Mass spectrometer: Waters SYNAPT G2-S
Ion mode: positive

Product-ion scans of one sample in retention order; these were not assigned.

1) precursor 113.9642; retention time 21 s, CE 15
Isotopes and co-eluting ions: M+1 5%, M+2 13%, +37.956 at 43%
```
72.9363=926
83.2916=1000
```

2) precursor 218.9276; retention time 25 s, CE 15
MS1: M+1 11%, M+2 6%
```
71.9553=268
72.9359=339
112.8989=696
132.9274=393
133.9095=357
134.9237=406
148.9192=500
151.9265=1000
163.9060=607
208.9535=375
```

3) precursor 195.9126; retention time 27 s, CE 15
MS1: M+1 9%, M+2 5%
```
60.9945=578
71.9665=531
74.8925=375
110.0708=703
120.9547=547
127.9152=578
136.9852=422
149.9067=609
162.9182=438
169.9056=1000
```

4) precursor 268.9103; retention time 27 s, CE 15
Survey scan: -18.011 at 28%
```
155.8601=344
172.9024=333
187.8907=380
192.8699=451
208.8828=546
210.8813=1000
211.1645=333
228.8953=321
248.8325=712
265.0753=333
```

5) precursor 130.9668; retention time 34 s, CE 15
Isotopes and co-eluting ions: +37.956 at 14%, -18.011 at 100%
```
112.1152=586
115.0553=1000
```

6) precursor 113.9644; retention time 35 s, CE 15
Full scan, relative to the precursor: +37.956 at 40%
```
80.0833=750
86.9999=469
90.8623=688
101.0245=750
101.8530=906
109.0989=1000
```

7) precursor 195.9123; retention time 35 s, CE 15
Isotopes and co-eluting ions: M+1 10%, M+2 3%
```
92.9631=569
105.9455=373
136.9772=412
138.9513=373
154.9014=412
159.9275=471
165.9241=412
166.9584=451
176.1984=1000
179.9340=549
```

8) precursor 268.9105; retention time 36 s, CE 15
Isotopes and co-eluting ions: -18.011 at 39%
```
96.9193=319
132.9025=1000
165.9361=398
166.9239=504
177.8357=292
190.8954=301
190.9148=354
196.9437=504
211.8870=637
239.9725=345
```

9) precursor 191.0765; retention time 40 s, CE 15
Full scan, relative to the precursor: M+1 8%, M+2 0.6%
```
103.4740=343
107.0481=799
191.0743=1000
```

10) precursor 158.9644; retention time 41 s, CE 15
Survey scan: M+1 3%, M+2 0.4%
```
50.5175=1000
112.0875=529
```

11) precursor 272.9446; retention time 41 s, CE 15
```
198.6820=1000
```

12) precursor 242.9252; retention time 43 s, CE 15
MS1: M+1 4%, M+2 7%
```
52.8933=226
104.1043=215
128.9719=299
147.9515=198
150.0998=229
169.8586=198
186.9122=1000
218.0171=215
219.1270=285
219.8652=339
```

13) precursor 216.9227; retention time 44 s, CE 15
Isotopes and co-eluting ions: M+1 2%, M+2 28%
```
80.9489=225
134.1082=170
145.0170=1000
152.0828=284
163.8876=341
204.7743=534
204.9565=182
```

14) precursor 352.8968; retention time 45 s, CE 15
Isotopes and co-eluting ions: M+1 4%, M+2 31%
```
104.9914=891
131.0097=400
150.8089=473
169.9857=691
185.0404=582
191.0406=581
207.0118=455
240.8573=455
284.8407=473
340.1146=1000
```

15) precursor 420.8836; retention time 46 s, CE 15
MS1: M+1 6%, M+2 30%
```
150.9667=119
164.9291=172
184.0107=123
185.9590=238
187.0297=134
191.0405=1000
248.0115=280
306.9652=149
365.1024=248
398.4594=203
```

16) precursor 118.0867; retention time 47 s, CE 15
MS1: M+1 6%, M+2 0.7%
```
85.5307=119
92.0903=119
111.7459=147
118.0871=1000
```

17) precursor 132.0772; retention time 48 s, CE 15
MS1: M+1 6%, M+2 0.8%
```
65.1417=1000
95.4626=500
113.9628=733
```

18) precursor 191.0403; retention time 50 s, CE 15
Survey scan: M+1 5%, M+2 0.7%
```
74.0053=1000
133.9304=826
134.8911=957
154.0546=652
```

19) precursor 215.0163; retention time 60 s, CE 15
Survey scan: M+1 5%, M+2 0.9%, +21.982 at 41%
```
67.0189=327
72.9394=427
90.9063=340
118.9206=594
136.9291=296
136.9330=1000
144.0467=291
154.9043=267
177.9231=364
185.9070=303
```

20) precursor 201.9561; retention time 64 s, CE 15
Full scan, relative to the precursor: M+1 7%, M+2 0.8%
```
89.9409=310
111.9807=527
118.9205=481
132.0452=450
138.9645=273
144.8657=1000
156.0872=636
161.9766=341
184.8839=264
196.8959=403
```

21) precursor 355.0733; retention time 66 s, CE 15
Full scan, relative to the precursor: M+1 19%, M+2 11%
```
55.0187=1000
62.9832=645
76.0200=645
78.9980=693
116.0168=597
177.0364=962
196.9522=548
204.0450=564
344.9731=758
348.1680=823
```

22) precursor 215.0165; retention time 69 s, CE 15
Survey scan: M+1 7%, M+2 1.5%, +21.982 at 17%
```
84.9607=1000
90.9481=421
111.0008=544
119.1244=333
136.9345=930
137.8666=421
138.9697=420
140.0926=351
156.1296=597
180.9868=597
```

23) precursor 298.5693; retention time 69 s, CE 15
```
82.0685=459
110.9766=378
150.9687=847
152.0043=500
152.9079=398
157.8916=347
169.9055=633
170.0587=357
211.0663=469
257.0780=1000
```

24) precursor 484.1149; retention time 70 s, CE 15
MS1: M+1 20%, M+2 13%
```
85.0387=145
85.0417=159
107.9956=136
130.0490=271
131.0435=138
231.0435=1000
235.0172=516
346.0362=270
355.0721=929
462.6769=136
```

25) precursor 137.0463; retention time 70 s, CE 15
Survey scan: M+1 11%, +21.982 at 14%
```
82.0420=400
96.9626=1000
107.0476=684
137.0440=562
```

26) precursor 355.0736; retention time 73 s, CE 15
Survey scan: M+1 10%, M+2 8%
```
131.0470=678
144.8640=559
153.9309=593
175.9305=780
198.8206=661
202.0746=559
211.8392=1000
231.8644=812
239.9357=542
305.0084=559
```

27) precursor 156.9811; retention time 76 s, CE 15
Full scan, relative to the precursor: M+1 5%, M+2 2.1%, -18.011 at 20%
```
52.9489=615
66.8855=539
72.9401=911
97.9710=731
110.9763=615
111.9673=1000
132.0827=731
```

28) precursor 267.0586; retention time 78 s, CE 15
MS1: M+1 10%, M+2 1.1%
```
118.9232=697
119.0342=591
124.9542=667
136.0617=500
138.9735=1000
149.8983=515
150.9160=818
152.9061=606
192.9728=519
200.9178=636
```

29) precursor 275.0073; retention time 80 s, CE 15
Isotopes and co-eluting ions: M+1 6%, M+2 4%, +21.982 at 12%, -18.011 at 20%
```
78.9178=84
110.9761=1000
117.0397=103
128.9725=99
138.9707=487
156.9825=376
183.0375=112
201.0483=107
219.7465=99
234.8744=120
```

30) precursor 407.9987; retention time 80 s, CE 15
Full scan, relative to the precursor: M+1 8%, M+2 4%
```
81.9511=487
99.9614=488
127.9568=604
143.9519=1000
189.9136=323
215.9724=364
233.0559=281
271.9207=305
275.8484=378
361.6911=360
```

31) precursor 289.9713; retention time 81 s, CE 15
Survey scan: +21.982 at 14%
```
82.0043=824
82.9564=765
101.9788=647
124.9894=765
156.8904=1000
172.9760=902
187.1966=902
205.8877=608
213.8547=706
247.8831=647
```

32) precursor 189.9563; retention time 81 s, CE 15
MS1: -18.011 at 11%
```
72.9386=567
100.9337=892
125.0358=452
130.9039=459
132.9032=626
132.9075=427
134.8937=729
146.0580=729
150.9352=1000
156.0472=459
```

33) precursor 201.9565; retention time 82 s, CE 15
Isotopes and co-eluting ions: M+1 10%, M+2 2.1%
```
88.0218=417
113.9767=458
122.9524=667
127.9222=417
132.9078=806
137.0240=417
140.9528=889
144.8672=1000
154.9864=528
168.0279=500
```

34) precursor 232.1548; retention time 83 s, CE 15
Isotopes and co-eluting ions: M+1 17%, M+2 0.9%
```
81.9513=1000
85.0263=554
85.0301=771
134.8902=750
146.9818=562
150.9178=641
169.1051=652
197.1352=663
212.2035=596
223.2767=540
```

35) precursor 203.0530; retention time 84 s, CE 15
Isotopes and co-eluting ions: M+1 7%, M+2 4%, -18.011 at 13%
```
88.9550=471
95.9677=618
98.9776=1000
115.0080=968
124.9924=559
144.0853=824
154.1057=824
167.8848=765
170.9885=971
182.8541=647
```

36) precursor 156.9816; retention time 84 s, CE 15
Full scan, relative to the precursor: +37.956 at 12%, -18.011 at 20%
```
72.9398=559
103.0544=941
116.9760=441
131.0514=500
143.0727=1000
```

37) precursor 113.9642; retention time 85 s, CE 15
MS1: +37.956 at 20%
```
71.4406=1000
```

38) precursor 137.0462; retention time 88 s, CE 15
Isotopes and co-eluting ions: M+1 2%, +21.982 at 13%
```
64.0065=307
82.0380=295
89.9036=318
92.0242=261
93.0294=223
110.0340=614
119.0355=1000
120.0386=193
135.1674=284
137.0484=557
```

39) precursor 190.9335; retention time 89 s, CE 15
```
70.9454=394
85.0221=697
103.0543=682
104.9765=606
107.0520=924
132.9045=1000
135.0480=361
137.0645=558
150.9073=379
160.0770=299
```

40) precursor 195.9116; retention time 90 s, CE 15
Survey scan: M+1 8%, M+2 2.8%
```
115.0873=302
116.0522=540
120.9551=524
134.0573=317
135.0448=619
136.8969=841
136.9298=270
156.9644=1000
```

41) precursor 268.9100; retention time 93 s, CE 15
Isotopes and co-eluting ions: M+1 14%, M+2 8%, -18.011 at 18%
```
109.0496=39
115.0399=41
119.0372=64
132.9052=46
136.0626=1000
140.8750=63
150.9154=84
211.8748=54
230.8816=54
264.8012=43
```

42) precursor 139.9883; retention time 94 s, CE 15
```
98.9821=1000
```

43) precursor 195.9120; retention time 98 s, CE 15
```
98.9624=213
114.9471=169
116.9357=188
118.9176=284
118.9227=1000
136.9272=393
138.9516=202
```

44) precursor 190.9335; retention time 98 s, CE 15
```
87.9704=221
115.9659=221
116.0510=279
116.9900=260
130.9549=270
132.9067=1000
134.8932=375
150.9144=529
153.9078=260
176.8994=250
```

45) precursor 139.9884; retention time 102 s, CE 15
```
98.9592=636
100.9585=1000
```

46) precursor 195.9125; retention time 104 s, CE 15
```
98.9748=841
107.0504=614
118.9203=455
130.9050=659
136.9333=1000
138.9516=409
139.9836=955
141.0692=523
156.0109=773
180.0801=614
```

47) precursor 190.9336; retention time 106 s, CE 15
```
107.0504=694
113.9651=306
132.9050=1000
133.0747=224
135.0427=435
135.0607=267
150.9166=424
153.9073=177
165.0706=177
```

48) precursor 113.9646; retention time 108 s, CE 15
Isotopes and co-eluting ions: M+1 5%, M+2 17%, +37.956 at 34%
```
66.2749=810
73.3438=857
109.7399=1000
```

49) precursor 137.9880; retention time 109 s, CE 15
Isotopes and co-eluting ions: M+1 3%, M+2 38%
```
71.9419=1000
96.9602=790
```

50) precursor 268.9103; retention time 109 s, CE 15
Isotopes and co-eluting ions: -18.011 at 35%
```
83.0147=257
136.0631=319
149.9084=327
155.8650=283
186.1014=301
187.9574=363
188.8659=283
190.9913=460
210.8791=1000
228.8974=469
```

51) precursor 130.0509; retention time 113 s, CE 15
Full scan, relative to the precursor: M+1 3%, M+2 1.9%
```
101.0423=965
103.0543=1000
116.0478=629
```

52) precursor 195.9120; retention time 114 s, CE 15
```
111.0152=500
120.9519=559
121.9538=788
126.8779=853
138.9567=1000
159.0049=559
```

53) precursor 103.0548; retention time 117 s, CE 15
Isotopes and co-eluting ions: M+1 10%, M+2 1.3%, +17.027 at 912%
```
52.1756=1000
```

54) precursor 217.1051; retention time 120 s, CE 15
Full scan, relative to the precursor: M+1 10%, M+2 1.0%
```
70.0280=180
98.0233=211
112.9899=281
120.9524=266
128.0627=234
136.9327=188
156.9729=203
196.0499=203
200.0558=203
217.1068=1000
```

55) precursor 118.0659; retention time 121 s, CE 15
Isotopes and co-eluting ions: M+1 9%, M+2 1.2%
```
77.0390=938
77.1120=515
91.0557=1000
93.0002=912
118.0669=588
```

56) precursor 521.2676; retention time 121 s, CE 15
```
110.0721=745
150.0689=724
183.1134=873
227.0996=809
229.1377=745
330.6731=702
344.7591=745
356.3620=1000
372.1738=724
407.6521=915
```

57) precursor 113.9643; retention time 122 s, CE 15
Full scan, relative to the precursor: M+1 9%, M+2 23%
```
113.0220=1000
```

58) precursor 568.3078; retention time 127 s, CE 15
```
163.0784=982
186.1284=732
235.1577=679
237.9926=804
320.1300=1000
328.7872=929
428.2436=768
523.2589=875
533.2581=625
551.6826=696
```

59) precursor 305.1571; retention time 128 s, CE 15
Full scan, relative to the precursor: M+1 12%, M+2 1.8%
```
84.0440=12
88.0206=11
181.0522=10
207.8749=11
209.8754=73
210.8750=16
227.8835=28
273.7274=14
291.2126=22
305.1569=1000
```

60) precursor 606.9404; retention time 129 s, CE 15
```
84.0444=540
173.0830=301
244.1286=280
277.1223=301
387.7102=390
392.8468=321
552.6345=287
565.7491=403
572.5831=328
606.9404=1000
```
